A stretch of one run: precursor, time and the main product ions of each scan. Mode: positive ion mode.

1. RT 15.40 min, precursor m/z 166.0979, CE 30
83.0614/4%
84.9608/7%
107.0613/14%
124.0878/100%
125.0719/11%
125.0835/14%
125.0911/4%
148.0876/18%
149.0237/4%
149.0714/2%
166.0986/33%

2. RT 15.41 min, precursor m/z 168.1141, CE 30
59.0617/28%
84.9609/100%
109.0661/31%
109.0770/58%
125.0835/35%
125.0915/92%
126.0559/50%
126.0782/39%
126.1036/55%
127.0402/47%
149.0250/27%
168.1140/41%

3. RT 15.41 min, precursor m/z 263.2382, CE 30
55.0553/16%
57.0709/23%
67.0552/60%
69.0708/17%
71.0865/17%
79.0552/10%
81.0707/100%
83.0864/17%
91.0550/9%
92.1030/35%
93.0708/24%
95.0864/98%
97.0656/35%
97.1019/16%
105.0705/16%
107.0860/25%
109.1017/66%
119.0862/26%
121.1021/33%
123.0809/17%
123.1179/35%
133.1017/22%
135.1179/18%
147.1178/22%
161.1327/16%
223.2067/57%
245.2272/36%
263.2376/32%

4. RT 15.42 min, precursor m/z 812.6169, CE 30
86.0973/8%
125.0007/3%
146.9829/3%
184.0739/100%
185.0775/4%

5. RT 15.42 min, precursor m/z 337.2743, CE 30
55.0552/28%
57.0345/32%
57.0708/12%
67.0551/65%
69.0707/61%
79.0549/14%
81.0706/100%
83.0862/46%
91.0548/9%
93.0707/21%
95.0863/94%
97.1018/26%
105.0705/10%
107.0861/22%
109.1018/55%
119.0860/12%
121.1019/24%
123.1175/26%
133.1013/14%
135.1171/12%
137.1329/12%
147.1174/12%
149.1327/7%
161.1323/11%
163.1484/9%
175.1485/8%
263.2378/12%
337.2752/41%

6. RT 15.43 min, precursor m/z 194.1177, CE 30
95.0494/14%
95.0863/13%
126.0304/11%
129.9793/14%
135.0444/37%
167.0710/29%
177.1642/11%
194.1178/100%

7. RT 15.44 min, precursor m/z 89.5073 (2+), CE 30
59.7088/22%
72.0455/25%
72.0818/100%
93.3046/20%
151.7689/17%

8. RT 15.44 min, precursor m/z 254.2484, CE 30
50.0559/29%
57.0710/48%
59.0164/30%
69.0711/100%
83.0866/49%
95.0865/46%
97.1028/30%
121.1015/27%
212.8917/29%
254.2480/46%

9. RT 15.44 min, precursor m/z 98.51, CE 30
57.0458/100%
58.0299/5%

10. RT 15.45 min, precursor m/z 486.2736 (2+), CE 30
69.0709/6%
73.0292/6%
81.0342/6%
81.0705/21%
83.0862/14%
85.0289/22%
91.0397/28%
92.1062/5%
95.0862/19%
97.0291/20%
97.1017/14%
109.1018/17%
123.1168/6%
127.0389/7%
145.0497/6%
186.9691/100%
198.9690/6%
204.9794/18%
216.9799/14%
227.9954/8%
234.9892/19%
277.0017/5%
313.2744/31%
333.1488/11%
335.1673/92%
336.1698/25%
337.2737/64%
338.2766/18%

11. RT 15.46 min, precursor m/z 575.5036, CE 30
55.0553/12%
57.0709/68%
67.0552/56%
69.0710/31%
71.0865/62%
79.0551/10%
81.0707/97%
83.0863/37%
85.1020/40%
91.0551/6%
93.0708/14%
95.0864/100%
97.1019/20%
107.0860/11%
109.1019/56%
111.1174/7%
119.0861/6%
121.1020/15%
123.1177/31%
133.1016/8%
135.1176/8%
137.1331/14%
149.1335/7%
161.1329/9%
175.1487/7%
245.2273/6%
263.2387/11%
575.5060/7%

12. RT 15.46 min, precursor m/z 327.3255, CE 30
57.0709/100%
71.0865/72%
81.0710/23%
145.1231/26%

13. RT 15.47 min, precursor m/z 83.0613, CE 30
54.9162/87%
56.0781/79%
65.3316/82%
83.0610/100%

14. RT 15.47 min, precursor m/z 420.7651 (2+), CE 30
60.4828/4%
71.0864/7%
80.2143/4%
86.0972/46%
125.0003/7%
141.8641/5%
163.0166/8%
228.9272/5%
260.7225/5%
275.1815/4%
313.7969/5%
333.1519/9%
335.1674/100%
336.1712/19%
506.3614/87%
507.3652/23%
627.1584/6%

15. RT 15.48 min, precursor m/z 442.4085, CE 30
86.0971/3%
93.0374/4%
158.1364/23%
176.1465/37%
292.3080/2%
306.7819/2%
335.1674/4%
371.1848/2%
424.3992/100%
425.4001/18%

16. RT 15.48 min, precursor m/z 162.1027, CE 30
80.0663/8%
144.0690/8%
154.0890/8%
162.1028/100%

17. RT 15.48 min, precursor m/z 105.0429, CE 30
58.0660/13%
60.0817/12%
64.0167/100%

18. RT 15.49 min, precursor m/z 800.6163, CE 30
60.0817/2%
86.0973/6%
125.0004/4%
184.0737/100%
185.0773/3%

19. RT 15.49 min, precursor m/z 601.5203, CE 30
55.0551/13%
57.0708/13%
67.0553/47%
69.0707/45%
81.0705/92%
83.0865/23%
85.1023/12%
92.1049/12%
95.0863/100%
97.1019/22%
109.1019/65%
121.1019/27%
135.1173/22%
169.0267/11%
197.8015/12%
246.9332/13%
601.5202/13%

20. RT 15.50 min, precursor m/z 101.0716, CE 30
59.0614/43%
60.0452/100%

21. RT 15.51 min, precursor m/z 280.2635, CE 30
55.0554/25%
57.0710/28%
67.0553/40%
69.0709/74%
81.0708/100%
83.0865/80%
93.0708/16%
95.0866/97%
97.0658/17%
97.1022/56%
100.0766/26%
107.0862/26%
109.1022/77%
111.0813/17%
111.1179/24%
114.0924/29%
121.1021/23%
123.1178/39%
133.1023/22%
135.1181/23%
137.1333/18%
147.1178/17%
149.0242/16%
149.1328/23%
161.1330/24%
165.1645/17%
245.2276/41%
263.2387/61%

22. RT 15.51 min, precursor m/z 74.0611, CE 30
56.0507/51%
57.0345/20%
66.0765/2%
71.0655/2%
74.0611/100%

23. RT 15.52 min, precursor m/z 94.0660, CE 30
54.0347/17%
71.0298/10%
80.0353/2%
94.0658/100%

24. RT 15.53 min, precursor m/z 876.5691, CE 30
81.0707/4%
86.0971/25%
125.9156/4%
146.9818/100%
184.0733/8%
188.0117/4%
203.9210/4%
260.7791/4%
436.4286/4%
447.0832/4%
603.5294/24%
625.5138/53%
626.5134/18%
749.5123/7%
779.0128/5%

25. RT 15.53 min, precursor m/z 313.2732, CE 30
55.0551/8%
57.0345/37%
57.0709/100%
58.0742/3%
67.0553/14%
69.0708/17%
71.0865/92%
81.0707/28%
83.0863/26%
85.1020/61%
89.0606/7%
95.0864/43%
97.1019/13%
99.1176/4%
103.0761/8%
109.1020/22%
111.1177/4%
123.1176/10%
137.1335/3%
239.2379/3%
257.2483/9%
313.2751/46%

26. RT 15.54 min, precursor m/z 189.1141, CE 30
55.9230/15%
94.8936/14%
107.0616/29%
148.0872/87%
149.0826/15%
171.8898/15%
172.0874/16%
189.1150/100%

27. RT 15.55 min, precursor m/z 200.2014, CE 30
50.8961/1%
57.0709/2%
59.9933/1%
71.0865/7%
72.0452/3%
74.0609/4%
74.0972/1%
85.1021/3%
90.9775/3%
114.0917/3%
129.1159/1%
144.1391/1%
146.9620/1%
158.1546/3%
193.0306/1%
200.2019/100%

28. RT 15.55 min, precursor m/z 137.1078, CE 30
94.0662/10%
100.0025/5%
137.1078/100%

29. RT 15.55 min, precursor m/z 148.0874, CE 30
64.9282/19%
84.0455/13%
123.9650/100%
124.9680/4%
130.0511/3%
148.0873/40%

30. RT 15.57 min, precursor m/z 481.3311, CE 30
185.8578/53%
194.2142/50%
261.2797/58%
347.2929/71%
481.3336/100%

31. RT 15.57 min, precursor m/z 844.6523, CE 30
86.0971/5%
184.0734/100%

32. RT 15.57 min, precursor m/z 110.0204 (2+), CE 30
77.9992/4%
86.5062/3%
87.0047/100%
87.5061/3%
90.9484/2%
96.0100/28%
97.0100/2%
98.5128/10%
113.9642/18%
131.9745/16%

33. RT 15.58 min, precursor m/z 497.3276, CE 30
88.9114/8%
160.8018/10%
173.0240/100%
184.0735/15%
397.2740/16%

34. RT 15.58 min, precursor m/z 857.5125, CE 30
71.0159/5%
79.9101/5%
92.1057/10%
135.9509/5%
184.0742/12%
197.8117/5%
203.8871/6%
283.0190/100%
421.7199/6%
602.2991/6%

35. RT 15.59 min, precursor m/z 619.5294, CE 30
55.0551/30%
57.0343/16%
57.0708/37%
67.0550/54%
69.0706/66%
71.0863/27%
79.0549/16%
81.0705/92%
83.0861/69%
93.0705/22%
95.0862/100%
97.0654/12%
97.1017/61%
107.0857/21%
109.1017/74%
111.0808/16%
111.1175/30%
121.1018/42%
123.1172/37%
133.1013/20%
135.1171/38%
137.1321/18%
147.1172/19%
149.1326/24%
161.1322/20%
337.2749/25%
339.2876/36%
527.4835/16%

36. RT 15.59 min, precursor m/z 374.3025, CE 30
72.9014/4%
92.0993/14%
111.9393/4%
250.1093/4%
333.1017/5%
374.3049/100%

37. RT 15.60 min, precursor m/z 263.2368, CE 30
55.0551/8%
57.0707/29%
67.0551/73%
69.0707/28%
71.0863/11%
79.0553/9%
81.0706/96%
83.0861/36%
91.0548/14%
93.0705/26%
95.0862/100%
97.0654/43%
97.1017/11%
99.0815/10%
105.0703/9%
107.0862/11%
109.1016/73%
111.0810/23%
119.0859/30%
121.1016/31%
123.0805/9%
123.1174/28%
133.1013/30%
135.1171/13%
147.1173/16%
161.1329/11%
245.2265/26%
263.2362/29%

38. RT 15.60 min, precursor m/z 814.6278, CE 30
60.0818/2%
86.0971/9%
125.0001/3%
184.0734/100%
185.0771/5%

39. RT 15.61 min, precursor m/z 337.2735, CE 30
55.0552/31%
57.0344/36%
57.0708/13%
67.0551/67%
69.0708/65%
79.0549/14%
81.0707/100%
83.0863/50%
91.0547/12%
93.0705/19%
95.0861/98%
97.1017/27%
105.0699/9%
107.0860/18%
109.1016/58%
119.0860/9%
121.1016/21%
123.1173/28%
133.1012/14%
135.1175/11%
137.1327/12%
147.1169/12%
149.1330/9%
161.1324/10%
163.1486/8%
175.1483/7%
263.2375/16%
337.2754/37%

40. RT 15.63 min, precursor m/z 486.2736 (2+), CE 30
69.0710/11%
73.0292/11%
81.0707/12%
83.0861/7%
85.0289/29%
91.0398/28%
95.0861/24%
97.0290/12%
109.1016/8%
123.1169/12%
127.0396/8%
175.1502/8%
186.9693/100%
198.9695/10%
204.9795/20%
216.9793/8%
221.4615/6%
234.9901/14%
263.2375/7%
313.2740/14%
333.1514/23%
335.1673/100%
336.1701/12%
337.2739/52%
338.2790/13%
364.6022/6%
403.3077/7%
436.2895/6%

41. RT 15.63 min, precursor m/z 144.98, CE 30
59.0613/4%
62.9299/17%
103.9562/2%
121.9664/100%
144.9825/10%

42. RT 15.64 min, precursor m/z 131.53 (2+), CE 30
77.9992/6%
78.9993/3%
87.0047/100%
87.5061/10%
88.0048/52%
89.0025/16%
90.5075/3%
96.0100/22%
96.5110/3%
97.0100/82%
97.5114/3%
98.0077/28%
98.5126/28%
99.0144/4%
99.5126/48%
100.5104/13%
106.0152/12%
108.5177/22%
109.5157/7%
110.0205/3%
111.0208/9%
112.0184/3%
113.9642/13%
115.9645/8%
116.9724/4%
133.9751/10%
138.9803/6%
154.9904/3%

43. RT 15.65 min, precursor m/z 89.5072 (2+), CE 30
52.6838/23%
61.9823/23%
62.2189/22%
70.3819/23%
72.0450/83%
72.0815/100%
81.3836/22%
85.9178/26%
92.0993/47%
100.1946/23%
102.3795/24%
163.0531/23%

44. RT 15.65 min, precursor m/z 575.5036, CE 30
55.0552/10%
57.0708/69%
67.0552/64%
69.0708/28%
71.0864/65%
79.0552/10%
81.0705/97%
83.0861/39%
85.1019/47%
91.0551/4%
93.0705/16%
95.0862/100%
97.1016/23%
99.0813/4%
107.0861/15%
109.1017/59%
119.0860/10%
121.1019/14%
123.1175/29%
133.1015/9%
135.1172/10%
137.1329/16%
147.1171/6%
161.1329/4%
175.1484/5%
245.2271/4%
263.2376/10%
575.5034/9%

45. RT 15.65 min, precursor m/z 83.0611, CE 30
66.1186/23%
68.9558/25%
78.0374/23%
83.0609/100%

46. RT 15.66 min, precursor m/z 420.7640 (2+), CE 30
71.0863/11%
86.0971/57%
124.9998/5%
150.8532/5%
159.1891/5%
163.0156/9%
184.0726/5%
251.5421/5%
333.1514/18%
335.1668/100%
336.1703/12%
351.1642/7%
447.2885/10%
502.3268/7%
506.3612/89%
507.3654/27%

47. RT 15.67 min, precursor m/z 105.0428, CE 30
58.0661/19%
60.0817/13%
64.0167/100%

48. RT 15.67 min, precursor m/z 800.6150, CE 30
86.0971/7%
184.0734/100%
185.0771/3%

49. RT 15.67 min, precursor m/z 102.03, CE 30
59.0613/46%
60.0452/100%
61.0403/3%
61.0486/5%

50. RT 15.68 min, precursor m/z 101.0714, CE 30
59.0614/41%
60.0452/100%

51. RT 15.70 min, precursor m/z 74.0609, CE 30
56.0505/53%
57.0344/18%
57.6557/2%
74.0608/100%

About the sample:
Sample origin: Zea mays
Mass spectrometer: Thermo Q Exactive Orbitrap
Treatment: control temperature (normal day / normal night)
Method: positive mode
Material: Maize kernel
Time: 16 days after pollination
This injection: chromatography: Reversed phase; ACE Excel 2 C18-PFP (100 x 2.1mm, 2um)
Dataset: 2014 Biotron Experiment Metabolites
